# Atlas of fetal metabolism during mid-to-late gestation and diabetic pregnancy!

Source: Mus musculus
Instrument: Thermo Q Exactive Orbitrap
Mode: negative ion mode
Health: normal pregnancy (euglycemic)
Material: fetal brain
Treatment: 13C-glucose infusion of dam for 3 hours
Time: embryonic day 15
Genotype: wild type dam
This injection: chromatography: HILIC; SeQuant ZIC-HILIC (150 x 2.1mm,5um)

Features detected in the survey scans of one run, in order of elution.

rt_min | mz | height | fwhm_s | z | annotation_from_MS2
8.36 | 94.9792 | 1.9e6 | 225 | - |
8.36 | 346.0539 | 7.8e5 | 28 | 1 |
8.36 | 273.0374 | 3.3e5 | 22 | 1 |
8.36 | 384.0771 | 3.2e5 | 22 | 1 |
8.36 | 304.0432 | 3.0e5 | 15 | - |
8.41 | 191.0185 | 8.2e6 | 34 | 1 |
8.41 | 209.0292 | 3.7e6 | 31 | 1 |
8.41 | 363.0324 | 1.7e6 | 15 | 1 |
8.41 | 343.0188 | 4.1e5 | 16 | 1 |
8.41 | 87.0073 | 3.8e5 | 47 | - |
8.41 | 111.0073 | 3.0e5 | 47 | 1 |
8.41 | 429.0566 | 2.5e5 | 19 | 1 |
8.46 | 381.0429 | 1.3e6 | 19 | 1 |
8.46 | 366.0423 | 4.2e5 | 19 | - |
8.52 | 323.0275 | 2.4e6 | 19 | 1 |
8.52 | 401.0560 | 1.5e6 | 22 | 1 |
8.52 | 419.0667 | 1.1e6 | 22 | 1 |
8.52 | 84.0076 | 2.6e5 | 530 | - |
8.57 | 426.0210 | 1.2e7 | 22 | 1 |
8.57 | 606.0725 | 9.9e6 | 19 | 1 |
8.57 | 210.0275 | 1.8e6 | 19 | - |
8.57 | 302.5327 | 1.2e6 | 19 | 2 |
8.57 | 612.0924 | 2.5e5 | 19 | 1 |
8.57 | 298.0230 | 2.5e5 | 22 | 1 |
8.57 | 515.0536 | 2.5e5 | 16 | 1 |
8.62 | 147.0285 | 6.0e6 | 37 | 1 |
8.62 | 118.0212 | 1.2e6 | 16 | - |
8.62 | 112.0389 | 6.2e5 | 31 | 1 |
8.62 | 190.0167 | 4.5e5 | 38 | - |
8.62 | 361.0168 | 2.6e5 | 16 | 1 |
8.62 | 466.0002 | 2.3e5 | 22 | 1 |
8.62 | 379.0273 | 2.3e5 | 19 | 1 |
8.62 | 613.1381 | 2.3e5 | 19 | 1 |
8.68 | 117.0179 | 3.6e6 | 22 | - |
8.68 | 119.0246 | 8.0e5 | 19 | - |
8.73 | 140.0103 | 2.4e7 | 9 | 1 |
8.73 | 135.0284 | 2.1e6 | 28 | - |
8.73 | 145.0128 | 7.8e5 | 12 | - |
8.78 | 139.9930 | 3.2e5 | 16 | - |
8.78 | 139.9674 | 2.6e5 | 19 | - |
8.78 | 140.0277 | 2.5e5 | 25 | - |
8.83 | 281.0301 | 5.2e6 | 16 | 1 |
8.83 | 422.0489 | 5.0e5 | 16 | 1 |
8.83 | 704.0865 | 3.3e5 | 13 | - |
8.83 | 140.0046 | 3.1e5 | 13 | - |
8.83 | 303.0120 | 2.9e5 | 16 | - |
8.83 | 845.1055 | 2.7e5 | 13 | - |
8.83 | 563.0672 | 2.6e5 | 16 | - |
8.83 | 444.0306 | 2.3e5 | 16 | - |
8.89 | 145.0128 | 3.0e6 | 13 | - |
8.89 | 239.0334 | 1.3e6 | 22 | 1 |
8.89 | 147.0196 | 9.4e5 | 16 | - |
8.89 | 146.0162 | 8.5e5 | 16 | - |
8.89 | 101.0229 | 7.3e5 | 16 | - |
8.89 | 102.0263 | 3.1e5 | 16 | - |
8.89 | 347.0387 | 3.1e5 | 16 | 1 |
8.89 | 217.9880 | 2.8e5 | 16 | - |
8.89 | 140.0546 | 2.8e5 | 22 | - |
8.89 | 148.0229 | 2.4e5 | 16 | - |
8.94 | 320.0742 | 1.3e6 | 12 | 1 |
8.94 | 193.0341 | 8.3e5 | 19 | 1 |
8.94 | 135.0187 | 5.2e5 | 16 | - |
8.94 | 367.1040 | 5.1e5 | 12 | - |
8.94 | 379.0067 | 3.4e5 | 12 | - |
8.94 | 229.0109 | 2.5e5 | 16 | 1 |
8.94 | 266.0874 | 2.2e5 | 19 | - |
8.99 | 277.0322 | 5.4e6 | 19 | 1 |
8.99 | 237.9878 | 3.3e6 | 19 | 1 |
8.99 | 333.0583 | 2.2e6 | 16 | 1 |
8.99 | 174.9456 | 7.2e5 | 19 | - |
8.99 | 288.9959 | 5.4e5 | 19 | 1 |
8.99 | 285.0181 | 5.1e5 | 19 | 1 |
8.99 | 322.0435 | 4.9e5 | 19 | 1 |
8.99 | 335.9647 | 4.8e5 | 16 | - |
8.99 | 395.0623 | 4.1e5 | 19 | 1 |
8.99 | 404.0522 | 2.8e5 | 25 | - |
8.99 | 291.0115 | 2.4e5 | 12 | - |
9.04 | 176.9347 | 7.2e6 | 19 | - |
9.04 | 78.9576 | 2.3e6 | 34 | - |
9.04 | 254.9125 | 1.5e6 | 19 | - |
9.04 | 307.0063 | 5.6e5 | 19 | 1 |
9.04 | 238.8934 | 3.5e5 | 15 | - |
9.04 | 140.9159 | 3.4e5 | 19 | - |
9.04 | 220.8827 | 2.8e5 | 15 | - |
9.04 | 236.9018 | 2.6e5 | 19 | - |
9.04 | 433.9412 | 2.3e5 | 19 | - |
9.09 | 194.9453 | 2.8e7 | 19 | 1 |
9.09 | 179.0548 | 2.1e7 | 22 | 1 |
9.09 | 96.9681 | 2.0e7 | 22 | 1 |
9.09 | 292.9227 | 9.8e6 | 16 | 1 |
9.09 | 356.9983 | 1.3e6 | 25 | 1 |
9.09 | 161.0441 | 4.2e5 | 19 | 1 |
9.09 | 133.0289 | 3.6e5 | 16 | - |
9.09 | 117.0088 | 3.1e5 | 9 | - |
9.15 | 259.0217 | 1.8e6 | 28 | 1 |
9.15 | 390.8992 | 9.7e5 | 19 | - |
9.15 | 116.0055 | 7.7e5 | 12 | - |
9.15 | 321.0622 | 6.6e5 | 16 | 1 |
9.15 | 334.8786 | 6.5e5 | 25 | 1 |
9.15 | 262.0318 | 2.6e5 | 28 | - |
9.15 | 132.9709 | 2.5e5 | 16 | - |
9.15 | 363.0185 | 2.2e5 | 19 | - |
9.20 | 133.0128 | 5.3e7 | 19 | - |
9.20 | 134.0161 | 1.8e7 | 19 | - |
9.20 | 135.0195 | 1.2e7 | 19 | 1 |
9.20 | 115.0023 | 3.9e6 | 22 | - |
9.20 | 136.0228 | 3.7e6 | 19 | 1 |
9.20 | 445.0517 | 2.4e6 | 19 | 1 |
9.20 | 117.0089 | 5.9e5 | 16 | - |
9.20 | 266.9669 | 5.8e5 | 16 | 1 |
9.20 | 230.9901 | 5.0e5 | 19 | - |
9.20 | 171.9995 | 3.4e5 | 19 | - |
9.20 | 275.0211 | 3.3e5 | 13 | - |
9.20 | 238.9761 | 2.9e5 | 16 | - |
9.20 | 265.0419 | 2.6e5 | 28 | - |
9.20 | 512.8209 | 2.6e5 | 19 | - |
9.20 | 216.9273 | 2.5e5 | 32 | - |
9.20 | 454.9749 | 2.3e5 | 22 | 1 |
9.25 | 168.9894 | 1.2e6 | 16 | 1 |
9.25 | 387.0088 | 4.3e5 | 16 | 1 |
9.25 | 133.0301 | 3.9e5 | 13 | - |
9.25 | 132.9972 | 3.6e5 | 10 | - |
9.25 | 412.8810 | 3.5e5 | 22 | - |
9.25 | 314.9045 | 3.5e5 | 28 | - |
9.25 | 132.9731 | 2.6e5 | 19 | - |
9.30 | 289.0323 | 8.1e5 | 19 | - |
9.30 | 290.0356 | 3.5e5 | 19 | - |
9.30 | 291.0390 | 3.2e5 | 19 | - |
9.30 | 292.0424 | 2.7e5 | 19 | - |
9.36 | 189.0504 | 3.3e5 | 19 | - |
9.36 | 304.9906 | 3.1e5 | 32 | - |
9.41 | 96.9681 | 7.9e6 | 23 | - |
9.41 | 207.0136 | 5.1e6 | 30 | 1 |
9.46 | 135.0196 | 3.9e6 | 16 | - |
9.46 | 565.0458 | 2.6e6 | 19 | 1 |
9.46 | 568.0559 | 7.5e5 | 19 | 1 |
9.46 | 571.0659 | 6.1e5 | 19 | 1 |
9.46 | 314.0179 | 5.9e5 | 26 | 1 |
9.46 | 570.0625 | 2.4e5 | 19 | - |
9.52 | 135.0284 | 7.1e6 | 36 | 1 |
9.52 | 404.0128 | 4.6e5 | 20 | 1 |
9.52 | 603.9637 | 4.3e5 | 20 | 1 |
9.52 | 500.9704 | 3.3e5 | 20 | 1 |
9.57 | 505.9866 | 1.0e7 | 23 | 1 |
9.57 | 402.9937 | 4.0e6 | 20 | 1 |
9.57 | 527.9555 | 2.2e6 | 23 | 1 |
9.57 | 195.9909 | 1.4e6 | 20 | 1 |
9.57 | 263.4747 | 1.3e6 | 23 | 2 |
9.57 | 426.0212 | 9.2e5 | 23 | 1 |
9.57 | 425.0795 | 4.3e5 | 20 | 1 |
9.57 | 124.0059 | 3.7e5 | 20 | - |
9.63 | 362.0498 | 1.1e6 | 20 | 1 |
9.63 | 241.0110 | 3.9e5 | 20 | 1 |
9.74 | 259.0218 | 3.6e6 | 20 | 1 |
9.74 | 265.0419 | 5.2e5 | 16 | - |
9.74 | 356.9984 | 5.0e5 | 17 | 1 |
9.74 | 262.0319 | 4.8e5 | 16 | - |
9.80 | 241.0587 | 1.4e6 | 30 | 1 |
9.85 | 563.1112 | 5.8e5 | 16 | 1 |
9.90 | 303.0826 | 1.3e7 | 23 | 1 | spaglumic acid, C11H16N2O8 [M-H]-
9.90 | 401.0592 | 5.0e6 | 20 | 1 |
9.90 | 285.0721 | 1.9e6 | 23 | 1 |
9.90 | 607.1724 | 9.0e5 | 16 | 1 | C22H31N4O16-
9.90 | 151.0367 | 8.3e5 | 20 | 2 |
9.90 | 489.0748 | 3.5e5 | 16 | 1 |
9.90 | 461.0258 | 3.1e5 | 20 | 1 |
9.90 | 325.0643 | 3.0e5 | 20 | 1 |
9.90 | 130.0314 | 2.7e5 | 20 | - |
9.96 | 402.0097 | 5.2e5 | 23 | 1 |
9.96 | 184.9843 | 2.5e5 | 33 | 1 |
10.07 | 166.0530 | 7.8e5 | 73 | - |
10.07 | 146.0444 | 5.4e5 | 20 | 1 |
10.07 | 190.0345 | 5.3e5 | 17 | 1 |
10.13 | 289.0671 | 3.6e5 | 20 | 1 |
10.24 | 611.1429 | 6.8e6 | 16 | 1 |
10.24 | 305.0680 | 1.5e6 | 16 | 2 |
10.24 | 236.0226 | 5.0e5 | 17 | 1 |
10.24 | 709.1169 | 3.4e5 | 23 | 1 |
10.24 | 353.0034 | 2.5e5 | 16 | - |
10.29 | 633.1256 | 5.3e5 | 20 | 1 |
10.29 | 588.0732 | 2.5e5 | 20 | 1 |
10.35 | 96.9586 | 8.9e5 | 10 | - |
10.35 | 88.9866 | 6.4e5 | 20 | - |
10.40 | 261.0722 | 5.2e5 | 17 | 1 |
10.46 | 270.9247 | 6.4e5 | 17 | - |
10.46 | 252.9140 | 2.9e5 | 17 | - |
10.46 | 138.9692 | 2.2e5 | 17 | - |
10.52 | 194.9263 | 8.2e6 | 14 | - |
10.52 | 96.9587 | 7.5e6 | 13 | - |
10.52 | 196.9221 | 7.2e5 | 14 | - |
10.52 | 174.9362 | 7.2e5 | 17 | - |
10.52 | 216.9084 | 5.6e5 | 14 | - |
10.52 | 98.9544 | 4.1e5 | 14 | - |
10.52 | 118.9406 | 2.7e5 | 23 | - |
10.57 | 288.9864 | 3.3e5 | 20 | 1 |
10.63 | 482.9598 | 1.7e6 | 24 | 1 |
10.63 | 442.0157 | 9.3e5 | 24 | 1 |
10.63 | 504.9281 | 4.4e5 | 24 | 1 |
10.63 | 251.9610 | 2.9e5 | 24 | 2 |
10.68 | 173.0079 | 1.1e6 | 20 | - |
10.68 | 174.0113 | 3.9e5 | 20 | - |
10.68 | 129.0179 | 3.8e5 | 20 | - |
10.68 | 175.0147 | 3.7e5 | 20 | - |
10.68 | 294.9925 | 2.4e5 | 24 | 1 |
10.74 | 191.0185 | 1.6e7 | 27 | - |
10.74 | 193.0251 | 6.1e6 | 27 | - |
10.74 | 192.0219 | 6.0e6 | 27 | - |
10.74 | 194.0286 | 2.0e6 | 27 | - |
10.74 | 195.0320 | 7.4e5 | 27 | 1 |
10.74 | 111.0073 | 5.2e5 | 27 | - |
10.80 | 166.0530 | 8.2e5 | 14 | - |
10.85 | 338.9877 | 2.9e5 | 31 | 1 |
10.91 | 481.9758 | 2.7e5 | 24 | 1 |
11.02 | 304.0779 | 5.3e5 | 17 | 1 |
11.02 | 462.0656 | 2.9e5 | 17 | 1 |
11.14 | 304.0602 | 2.2e5 | 17 | 1 |
11.49 | 579.0255 | 2.3e5 | 18 | 1 |
11.73 | 166.0531 | 8.8e5 | 56 | - |
11.90 | 172.9567 | 9.7e5 | 69 | - |
11.96 | 194.9047 | 1.1e6 | 38 | - |
12.07 | 116.9271 | 1.1e6 | 38 | - |
12.07 | 166.0530 | 9.1e5 | 20 | - |
12.07 | 319.0625 | 7.9e5 | 17 | - |
12.07 | 185.0895 | 3.7e5 | 17 | 1 |
12.07 | 313.1849 | 3.3e5 | 17 | 1 |
12.07 | 265.0564 | 3.1e5 | 20 | 1 |
12.13 | 145.0968 | 9.3e6 | 17 | 1 |
12.13 | 169.0969 | 4.0e5 | 20 | 1 |
12.29 | 320.0029 | 2.9e5 | 16 | - |
12.29 | 364.0252 | 2.3e5 | 33 | 1 |
12.34 | 320.0614 | 5.1e7 | 20 | 1 |
12.34 | 302.0510 | 1.0e7 | 20 | 1 |
12.34 | 159.5262 | 3.0e6 | 16 | 2 |
12.34 | 641.1301 | 2.6e6 | 16 | 1 |
12.34 | 342.0431 | 1.3e6 | 29 | 1 | C11H13NNaO10-
12.34 | 240.0505 | 1.1e6 | 16 | 1 |
12.34 | 663.1132 | 9.1e5 | 16 | 1 |
12.34 | 216.0502 | 5.6e5 | 16 | 1 |
12.34 | 418.0385 | 3.7e5 | 23 | 1 |
12.34 | 128.5259 | 3.0e5 | 16 | - |
12.34 | 110.0232 | 2.9e5 | 16 | - |
12.34 | 111.0072 | 2.4e5 | 16 | 1 |
12.34 | 146.0444 | 2.3e5 | 20 | - |
12.40 | 419.9865 | 5.7e5 | 16 | 1 |
12.40 | 424.0349 | 3.1e5 | 20 | 1 |
12.40 | 320.0770 | 2.4e5 | 20 | - |
12.57 | 494.1726 | 2.2e5 | 20 | 1 |
12.67 | 173.1031 | 3.9e6 | 27 | 1 |
12.67 | 194.9047 | 8.7e5 | 65 | - |
12.67 | 131.0812 | 2.5e5 | 27 | 1 |
12.73 | 195.0852 | 4.8e5 | 27 | 1 |
12.78 | 94.9792 | 1.5e6 | 38 | - |
12.95 | 172.9567 | 1.1e6 | 176 | - |
13.07 | 187.1189 | 5.5e5 | 28 | 1 |
13.42 | 94.9792 | 1.5e6 | 64 | - |
13.54 | 166.0531 | 9.0e5 | 110 | - |
13.84 | 238.8910 | 6.7e5 | 29 | - |
13.89 | 94.9916 | 2.5e5 | 32 | - |
14.07 | 318.8572 | 5.0e5 | 25 | - |
14.07 | 116.9271 | 4.0e5 | 50 | - |
14.13 | 166.0531 | 8.9e5 | 78 | - |
14.19 | 94.9916 | 2.8e5 | 14 | - |
14.48 | 94.9792 | 1.4e6 | 53 | - |
14.60 | 94.9792 | 1.4e6 | 10 | - |
14.66 | 94.9916 | 3.3e5 | 28 | - |
15.14 | 250.9470 | 2.4e5 | 163 | - |
15.43 | 122.9662 | 2.6e5 | 21 | - |
16.02 | 94.9916 | 4.5e5 | 105 | - |
16.43 | 100.9842 | 5.8e6 | 14 | - |
16.49 | 400.8668 | 2.2e6 | 24 | 1 |
16.49 | 294.9028 | 1.5e6 | 31 | - |
16.49 | 334.8953 | 1.3e6 | 31 | 1 |
16.49 | 347.8848 | 9.6e5 | 24 | 1 |
16.49 | 367.8810 | 9.0e5 | 24 | 1 |
16.49 | 612.7947 | 6.7e5 | 20 | 1 |
16.49 | 440.8592 | 6.0e5 | 24 | 1 |
16.49 | 506.8305 | 4.9e5 | 24 | 1 |
16.49 | 579.8083 | 2.3e5 | 17 | 1 |
16.54 | 824.7234 | 4.7e5 | 20 | 1 |
16.54 | 718.7592 | 2.8e5 | 20 | - |
16.54 | 559.8126 | 2.6e5 | 17 | - |
16.54 | 930.6877 | 2.4e5 | 20 | 1 |
16.54 | 665.7770 | 2.3e5 | 17 | - |
16.60 | 312.9135 | 4.3e5 | 31 | 1 |
16.66 | 122.9661 | 1.0e7 | 20 | 1 |
16.66 | 188.9381 | 5.8e6 | 20 | 1 |
16.66 | 166.9561 | 3.6e6 | 24 | 1 |
16.66 | 228.9309 | 3.3e6 | 27 | 1 |
16.66 | 184.9666 | 3.1e6 | 20 | 1 |
16.66 | 140.9767 | 2.8e6 | 20 | 1 |
16.66 | 144.9740 | 2.7e6 | 30 | 1 |
16.66 | 206.9488 | 1.7e6 | 20 | 1 |
16.66 | 162.9588 | 1.5e6 | 20 | - |
16.66 | 408.8538 | 3.6e5 | 14 | - |
16.66 | 80.0103 | 3.3e5 | 30 | - |
16.66 | 171.9591 | 3.2e5 | 20 | - |
16.66 | 272.9211 | 3.2e5 | 27 | - |
16.66 | 145.9821 | 2.7e5 | 24 | - |
16.66 | 375.8680 | 2.6e5 | 14 | - |
16.71 | 100.9841 | 1.4e7 | 24 | 1 |
16.71 | 416.8408 | 8.1e5 | 14 | 1 |
16.71 | 350.8691 | 5.4e5 | 17 | - |
16.71 | 128.9955 | 3.5e5 | 195 | - |
16.71 | 355.8719 | 2.9e5 | 14 | - |
16.71 | 456.8332 | 2.6e5 | 17 | - |
16.71 | 628.7687 | 2.3e5 | 14 | - |
16.77 | 244.9050 | 1.6e6 | 17 | - |
16.77 | 310.8768 | 8.3e5 | 17 | - |
16.77 | 432.8145 | 4.4e5 | 14 | - |
16.77 | 288.8949 | 2.8e5 | 17 | - |
16.83 | 204.9122 | 4.6e6 | 20 | 1 |
16.83 | 326.8505 | 6.1e5 | 17 | - |
16.83 | 366.8429 | 3.2e5 | 17 | - |
16.83 | 448.7884 | 3.0e5 | 13 | - |
16.88 | 116.9581 | 2.3e7 | 14 | - |
16.88 | 138.9400 | 7.0e6 | 17 | 1 |
16.88 | 72.9683 | 6.0e6 | 14 | - |
16.88 | 118.9562 | 1.7e6 | 14 | 1 |
16.88 | 200.9407 | 1.5e6 | 31 | 1 |
16.88 | 260.8791 | 1.3e6 | 20 | - |
16.88 | 156.9506 | 1.0e6 | 31 | - |
16.88 | 304.8688 | 4.2e5 | 17 | - |
16.88 | 382.8170 | 2.5e5 | 14 | - |
16.88 | 464.7621 | 2.5e5 | 17 | - |
16.94 | 154.9140 | 4.1e6 | 10 | 1 |
16.94 | 182.9301 | 4.0e6 | 31 | 1 |
16.94 | 94.9792 | 1.4e6 | 69 | - |
16.94 | 342.8244 | 5.8e5 | 24 | - |
16.94 | 480.7361 | 2.5e5 | 45 | - |
16.94 | 398.7907 | 2.4e5 | 38 | - |
17.00 | 220.8862 | 6.2e6 | 28 | 1 |
17.00 | 276.8529 | 1.5e6 | 28 | 1 |
17.00 | 320.8424 | 1.1e6 | 28 | 1 |
17.00 | 282.8869 | 4.2e5 | 28 | - |
17.00 | 116.9915 | 2.5e5 | 24 | - |
17.00 | 458.7545 | 2.3e5 | 28 | - |
17.05 | 116.9581 | 3.0e7 | 21 | 1 |
17.05 | 160.9480 | 1.2e7 | 31 | 1 |
17.05 | 198.9041 | 9.4e6 | 24 | 1 |
17.05 | 236.8603 | 8.0e6 | 24 | 1 |
17.05 | 72.9683 | 7.6e6 | 21 | - |
17.05 | 154.9141 | 6.5e6 | 17 | 1 |
17.05 | 139.9741 | 2.4e6 | 31 | - |
17.05 | 95.9842 | 2.0e6 | 31 | - |
17.05 | 336.8165 | 1.7e6 | 21 | 1 |
17.05 | 216.9147 | 1.6e6 | 24 | 1 |
17.05 | 298.8607 | 1.3e6 | 24 | 1 |
17.05 | 260.9050 | 1.1e6 | 24 | 1 |
17.05 | 292.8270 | 9.2e5 | 21 | - |
17.05 | 358.7985 | 6.9e5 | 28 | 1 |
17.05 | 254.8709 | 6.2e5 | 24 | - |
17.05 | 436.7724 | 6.0e5 | 21 | 1 |
17.05 | 74.9664 | 5.7e5 | 31 | - |
17.05 | 172.9247 | 5.1e5 | 24 | - |
17.05 | 374.7722 | 4.4e5 | 21 | - |
17.05 | 420.7987 | 3.8e5 | 28 | - |
17.05 | 398.8166 | 3.2e5 | 21 | - |
17.11 | 116.9437 | 3.0e5 | 24 | - |
17.11 | 294.8248 | 2.3e5 | 21 | - |
17.17 | 116.9726 | 2.9e5 | 14 | - |
17.34 | 72.9684 | 3.5e6 | 18 | - |
17.57 | 94.9792 | 1.5e6 | 42 | - |
18.15 | 204.9123 | 3.6e5 | 39 | - |
18.45 | 122.9662 | 2.5e5 | 142 | - |
19.10 | 166.0531 | 7.8e5 | 102 | - |
19.34 | 128.9955 | 3.0e5 | 64 | - |
19.40 | 94.9917 | 6.5e5 | 18 | - |
19.58 | 94.9916 | 6.7e5 | 60 | - |
20.51 | 172.9691 | 3.2e5 | 288 | - |
20.63 | 166.0531 | 8.8e5 | 109 | - |
20.63 | 250.9470 | 3.2e5 | 291 | - |
20.75 | 94.9792 | 1.1e6 | 18 | - |
21.22 | 94.9793 | 1.1e6 | 21 | - |
21.39 | 100.9842 | 4.1e5 | 45 | - |
21.45 | 94.9916 | 6.9e5 | 97 | - |
22.14 | 100.9842 | 3.9e5 | 21 | - |
22.26 | 166.0531 | 9.4e5 | 70 | - |
22.61 | 166.0531 | 1.0e6 | 17 | - |
22.61 | 90.9699 | 2.9e5 | 291 | - |
22.67 | 94.9792 | 1.3e6 | 93 | - |
22.67 | 156.9418 | 2.5e5 | 281 | - |
22.89 | 116.9271 | 3.1e5 | 23 | - |
22.89 | 194.9047 | 2.8e5 | 20 | - |
22.89 | 328.9242 | 2.4e5 | 290 | 1 |
22.95 | 94.9915 | 4.0e5 | 30 | - |
22.95 | 311.1679 | 2.3e5 | 27 | 1 |
23.00 | 172.9567 | 1.1e6 | 30 | - |
23.05 | 166.0530 | 1.7e6 | 30 | - |
23.05 | 170.9956 | 2.3e5 | 62 | 1 |
23.22 | 94.9792 | 2.1e6 | 35 | - |
23.40 | 135.9436 | 4.0e5 | 28 | - |
23.70 | 135.9436 | 5.0e5 | 18 | - |
23.83 | 94.9791 | 2.2e6 | 192 | - |
23.89 | 166.0530 | 2.0e6 | 51 | - |
24.07 | 135.9436 | 5.1e5 | 22 | - |
24.43 | 166.0530 | 2.0e6 | 29 | - |
24.97 | 166.0530 | 2.2e6 | 33 | - |
25.21 | 166.0530 | 2.3e6 | 22 | - |
25.57 | 166.0530 | 2.4e6 | 14 | - |
26.99 | 166.0530 | 2.6e6 | 96 | - |
